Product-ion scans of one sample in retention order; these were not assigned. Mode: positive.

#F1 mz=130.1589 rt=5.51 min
57.0709 260; 74.0974 326; 130.1595 999

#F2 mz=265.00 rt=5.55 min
223.9775 546; 241.9881 999; 256.0041 251

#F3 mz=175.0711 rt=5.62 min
60.0453 44; 83.0611 42; 84.0453 999; 85.0293 57; 98.9849 159; 100.0401 78; 114.0557 120; 127.0508 178; 157.0611 53

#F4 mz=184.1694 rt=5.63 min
72.0454 153; 102.0921 794; 104.1077 54; 128.1076 999; 129.1109 42; 184.1701 153

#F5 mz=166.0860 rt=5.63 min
69.0347 33; 83.0500 43; 88.8713 26; 93.0705 41; 95.0869 33; 120.0814 41; 137.0969 34; 149.0233 67; 166.0870 999

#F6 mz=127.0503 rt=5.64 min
70.0297 52; 72.0455 126; 81.0345 52; 84.0453 999; 127.0508 852

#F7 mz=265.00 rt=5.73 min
223.9774 671; 241.9880 999; 256.0037 239

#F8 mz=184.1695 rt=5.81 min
72.0454 135; 102.0921 670; 128.1075 999; 162.0553 43; 184.1700 170

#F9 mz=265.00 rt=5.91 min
223.9776 553; 241.9883 999; 256.0038 271

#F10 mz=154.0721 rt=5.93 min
126.0779 999; 136.0621 300; 154.0728 947

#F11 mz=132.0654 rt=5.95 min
55.0189 61; 57.0346 78; 60.0455 999; 68.0505 47; 69.0345 53; 72.0453 77; 73.0294 204; 85.0292 71; 114.0555 78; 132.0660 206

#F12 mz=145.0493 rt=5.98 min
55.0188 96; 57.0345 99; 61.0296 206; 69.0345 434; 81.0344 122; 85.0293 999; 97.0292 322; 99.0447 76; 109.0289 92; 121.9664 203

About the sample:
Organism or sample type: Bradyrhizobium
MS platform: Q Exactive
Preparation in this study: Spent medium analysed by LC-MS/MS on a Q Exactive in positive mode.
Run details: treatment: bacterial isolate incubation in plant exudates; strain: URHA0013; material: spent medium; method: Q Exactive, positive mode, LC-MS/MS
Project: Avena isolates exudates uptake
Tags: Avena, isolates, exudates, uptake
Accession: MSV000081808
